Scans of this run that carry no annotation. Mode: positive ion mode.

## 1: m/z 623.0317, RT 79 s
287.936 36
289.930 49
290.914 40
331.943 81
351.950 59
353.946 37
393.963 175
413.971 92
415.965 95
455.983 151
457.979 44
475.990 167
477.985 296
478.983 34
540.003 809
541.005 83
558.014 267
623.032 999

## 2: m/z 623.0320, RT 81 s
289.930 45
331.942 88
351.950 58
353.948 38
393.963 160
395.957 39
413.969 116
415.965 105
455.983 144
457.976 52
475.989 162
477.985 312
540.003 837
541.008 109
558.015 268
623.031 999

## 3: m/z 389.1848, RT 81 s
131.057 62
135.053 70
147.055 64
149.069 82
151.086 67
175.051 94
177.067 96
188.022 92
189.067 59
201.070 55
219.081 63
259.114 99
273.134 64
287.107 79
301.128 61
303.110 58
315.148 79
329.126 56
341.125 999
342.131 228
342.165 70
343.140 349
344.146 57
345.157 64
353.167 73
354.165 59
355.140 524
356.146 162
357.155 276
359.174 95
369.159 110
371.172 190
372.174 57
373.191 127
387.170 456
389.185 905

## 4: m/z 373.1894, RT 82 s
95.052 10
100.938 10
105.038 22
107.052 17
109.036 13
121.071 10
131.057 12
149.069 12
151.048 12
157.075 18
159.055 13
161.074 16
163.050 12
164.056 12
178.102 14
181.065 10
203.045 12
203.085 27
216.083 16
233.094 13
233.133 25
259.113 18
273.127 10
275.109 28
287.079 10
287.145 10
299.150 31
301.130 11
313.126 10
315.144 14
316.151 22
317.125 11
327.146 13
329.162 36
371.174 118
373.189 999

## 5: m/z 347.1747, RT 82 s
93.036 419
95.015 413
105.037 892
107.054 669
109.033 464
119.055 860
121.035 562
121.071 463
123.051 634
131.057 670
133.073 629
135.052 999
137.068 425
143.058 640
145.074 712
147.053 674
149.070 647
151.049 483
155.060 351
157.076 555
159.055 350
159.091 426
161.072 561
163.051 704
163.087 357
165.067 533
169.078 337
171.093 506
173.073 618
175.052 415
175.088 918
177.069 972
187.090 434
191.086 503
201.071 413
219.083 521

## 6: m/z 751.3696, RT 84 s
287.112 64
341.125 416
342.129 83
355.142 178
356.145 41
385.153 62
387.169 999
388.172 231
389.184 211
390.189 43

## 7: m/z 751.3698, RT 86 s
287.111 53
300.119 51
341.125 323
342.129 60
355.141 143
369.159 54
373.188 65
385.153 44
387.169 999
388.172 238
389.184 254
391.200 45
405.181 54

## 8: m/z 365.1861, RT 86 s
91.020 429
93.036 521
105.038 649
107.053 955
109.033 381
119.056 835
121.035 502
121.071 414
123.051 428
131.058 493
133.073 629
135.053 999
137.031 330
137.068 502
143.058 542
145.074 470
147.053 481
147.090 346
149.070 662
151.049 915
157.075 657
159.055 418
159.092 510
161.071 530
163.050 475
165.066 698
169.078 417
171.094 359
173.073 475
175.053 341
175.088 434
177.068 980
181.064 536
187.089 352
199.091 335
203.086 418

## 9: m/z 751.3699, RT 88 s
189.067 73
287.111 44
300.120 128
341.125 120
355.143 57
369.158 110
371.172 85
373.190 68
385.154 75
387.169 999
388.174 238
389.184 303
390.188 51
391.201 54
405.181 95

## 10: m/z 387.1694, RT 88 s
105.041 42
134.006 325
143.057 47
147.015 51
157.077 47
175.049 162
177.068 47
189.067 437
190.070 53
203.046 96
217.065 63
243.118 42
259.113 135
272.125 53
273.130 61
287.111 128
299.148 46
300.118 147
301.123 49
313.126 48
329.125 47
341.124 999
342.128 216
343.139 192
355.141 443
356.145 92
357.157 175
369.159 92
371.175 116
385.153 98
387.168 474

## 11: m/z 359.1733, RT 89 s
105.038 17
109.033 14
123.050 13
133.074 14
145.075 18
149.071 12
159.054 16
159.091 15
161.070 43
173.073 15
177.068 14
301.165 21
357.194 309
359.173 999

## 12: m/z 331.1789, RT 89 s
91.019 501
93.036 541
95.016 341
95.052 438
105.037 804
107.053 938
117.039 444
119.055 772
121.035 441
121.071 612
131.056 553
133.073 759
135.052 779
143.060 486
145.073 999
147.053 693
149.070 459
151.050 390
157.077 832
159.054 327
159.091 473
161.071 965
163.050 357
163.088 418
165.068 505
169.077 420
171.092 567
173.073 681
173.109 519
175.089 686
177.067 968
183.094 428
185.112 365
187.087 370
197.111 415
199.090 341

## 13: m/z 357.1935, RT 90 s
91.019 10
93.034 7
95.016 11
105.038 14
109.032 8
119.055 9
123.050 9
129.041 7
133.072 19
137.067 12
143.059 12
145.074 13
147.052 6
149.070 6
157.072 7
159.056 11
159.095 7
161.070 40
162.074 7
163.088 9
177.067 6
185.074 8
189.070 9
191.047 10
201.112 7
203.122 8
271.075 6
299.144 13
299.188 9
301.160 6
339.181 20
340.180 6
340.208 6
355.179 23
355.213 11
357.193 999

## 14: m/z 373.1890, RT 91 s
93.036 25
95.014 26
107.051 28
109.031 25
119.056 37
149.070 30
259.119 26
275.111 621
276.114 56
317.125 29
371.172 113
373.189 999

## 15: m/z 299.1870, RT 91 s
81.033 109
91.020 154
93.036 99
95.015 183
95.052 98
105.038 228
107.053 267
109.033 115
109.070 116
119.054 375
121.070 156
131.057 274
133.073 340
142.051 97
143.059 203
145.074 415
147.054 144
147.089 112
148.059 91
149.070 552
155.060 102
157.075 187
159.055 260
159.091 225
161.071 999
162.075 118
163.087 379
169.077 137
171.095 188
173.073 280
175.088 290
183.094 140
185.072 93
201.106 313
203.123 387
299.189 96

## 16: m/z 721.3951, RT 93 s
357.194 999
358.197 219
370.166 45
387.169 306
388.172 65
389.185 170

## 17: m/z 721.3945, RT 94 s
275.110 127
357.193 999
358.197 210
359.205 42
373.190 50
387.170 243
388.172 59
389.185 198

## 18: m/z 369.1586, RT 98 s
93.035 40
95.017 41
95.052 46
105.037 45
107.052 34
111.050 39
119.055 53
121.072 68
123.052 41
125.066 33
128.035 33
131.056 46
133.073 78
135.052 42
145.075 38
147.090 62
149.072 53
151.050 42
153.065 47
157.076 59
159.092 37
161.069 37
161.109 36
163.087 40
171.094 41
173.072 44
173.108 40
175.051 36
175.088 40
177.067 57
201.107 30
253.059 29
275.108 34
285.174 31
367.140 54
369.157 999

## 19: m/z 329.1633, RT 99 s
91.020 356
95.015 244
107.052 248
109.033 295
119.056 334
121.034 369
131.057 467
133.073 477
135.053 417
143.059 446
144.065 212
145.073 445
147.054 600
149.069 442
155.060 266
157.077 364
159.056 290
161.070 999
162.074 212
163.050 516
163.087 236
171.093 244
173.074 245
175.088 289
177.066 262
183.096 350
185.074 219
189.069 215
197.108 268
199.090 227
201.105 210
203.085 257
205.104 213
209.112 227
211.094 220
329.160 203

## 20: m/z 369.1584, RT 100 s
81.034 52
91.021 61
95.051 42
105.038 75
107.054 93
109.033 63
119.054 62
121.033 31
121.070 32
123.050 77
131.058 31
133.073 58
135.053 45
143.059 49
145.074 47
146.077 36
147.054 42
147.090 45
149.069 63
153.067 34
157.075 55
159.056 33
159.089 31
161.071 77
165.065 50
173.036 36
173.069 31
173.110 44
175.087 52
177.069 52
201.105 35
211.129 31
213.107 30
225.104 31
275.111 77
369.158 999

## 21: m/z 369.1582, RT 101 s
79.016 49
81.034 54
91.019 96
93.035 77
95.014 112
95.052 82
105.037 137
107.053 144
109.033 140
109.069 55
119.055 80
121.034 57
123.052 64
131.057 120
133.073 101
135.053 115
135.089 58
137.033 60
137.069 89
143.059 55
145.074 87
147.055 121
149.069 90
151.088 57
153.065 60
157.074 53
161.072 105
163.087 66
171.093 67
173.073 56
175.090 88
195.095 57
196.104 48
199.089 58
275.114 86
369.158 999

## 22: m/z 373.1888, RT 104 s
91.021 136
105.038 146
107.054 155
109.032 180
119.056 163
121.071 187
125.065 84
131.055 109
133.072 99
135.053 133
137.068 98
143.058 198
145.075 201
149.068 118
157.076 154
159.055 120
159.089 112
160.062 87
161.071 246
169.078 132
171.093 129
173.074 219
173.109 82
175.089 84
183.094 110
185.112 88
187.089 93
189.067 137
197.113 95
201.107 103
209.114 81
239.124 93
275.119 91
317.199 768
371.172 851
373.190 999

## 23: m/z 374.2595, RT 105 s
93.035 156
95.016 163
95.050 105
105.037 254
107.053 257
109.033 214
119.055 279
121.070 260
131.056 180
133.072 273
135.053 158
143.059 133
145.074 260
147.091 126
149.070 194
157.076 215
159.055 147
159.093 209
161.070 303
169.078 238
171.094 222
173.072 310
173.110 190
175.088 186
177.067 130
180.078 117
183.093 196
195.093 113
197.110 188
199.090 112
209.110 114
211.128 123
317.199 910
318.199 169
372.173 113
374.258 999

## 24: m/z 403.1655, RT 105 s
105.037 123
109.031 60
115.928 84
131.055 62
135.054 115
137.030 67
157.077 87
159.093 77
161.067 55
165.066 60
177.066 77
190.039 49
203.087 54
211.008 49
215.046 48
219.043 221
235.040 53
253.105 49
257.061 118
259.077 59
259.116 54
295.156 48
303.105 64
313.128 68
329.124 147
343.142 75
353.159 57
355.143 55
357.155 82
369.158 999
370.161 139
371.134 126
371.173 106
373.155 125
387.163 99
401.188 58

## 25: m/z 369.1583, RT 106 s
95.015 23
96.058 15
107.054 19
109.032 18
119.056 24
121.034 25
121.074 18
122.076 14
123.051 22
131.053 24
133.071 21
135.052 26
137.068 14
138.036 14
143.057 19
145.077 14
147.055 14
147.090 19
149.070 38
151.049 22
157.076 18
158.079 13
159.089 16
161.072 46
163.088 22
165.066 19
170.080 19
171.100 20
173.109 13
175.053 13
175.086 21
177.069 19
205.106 14
213.109 18
367.217 15
369.158 999

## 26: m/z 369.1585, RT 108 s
81.033 38
95.052 27
105.037 44
107.053 52
109.032 39
121.072 56
123.051 23
133.074 73
135.052 33
143.061 59
145.073 42
147.051 41
147.090 37
148.976 26
149.071 48
151.050 27
151.083 33
153.067 27
158.046 25
159.092 48
160.098 28
161.033 24
161.070 32
173.111 27
175.086 42
177.069 26
177.107 27
193.063 26
195.081 25
199.092 32
203.121 29
212.128 25
219.120 27
231.053 26
355.944 26
369.158 999

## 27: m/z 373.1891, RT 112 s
81.034 14
105.038 31
107.056 18
109.033 19
119.056 18
121.071 18
133.073 25
135.054 29
149.069 20
155.060 26
157.075 16
160.060 18
161.071 40
163.085 19
165.063 17
169.079 19
171.091 16
175.050 18
175.087 42
187.088 16
201.105 19
203.087 17
209.110 15
211.130 21
231.117 18
243.116 18
259.112 15
260.123 14
273.132 26
301.165 18
315.146 18
317.197 72
327.141 17
355.176 25
371.172 36
373.189 999

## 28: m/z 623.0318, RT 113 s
289.930 54
331.943 100
351.948 63
393.964 161
413.971 120
415.964 137
455.985 130
457.978 45
475.989 164
477.985 294
478.981 40
540.004 849
541.007 91
558.015 263
623.032 999

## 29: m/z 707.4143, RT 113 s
357.194 999
358.198 223
371.174 93
373.189 437
374.191 95
375.201 48

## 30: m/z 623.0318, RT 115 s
289.930 50
331.944 99
351.948 58
393.963 157
413.969 120
415.966 111
455.982 163
457.980 57
475.989 200
477.984 299
540.004 882
541.006 96
558.014 271
623.032 999

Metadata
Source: Sarcophyton glaucum
Acquired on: maXis
Extract: dichloromethane-methanol (1:1)
Latitude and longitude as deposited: 7.21 N, 134.38 E
Method: C18 reverse phase, ESI positive, maXis
Material: soft coral tissue, dried
Genotype: clade D
Data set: Sarcophyton coral samples from Palau
Tags: coral
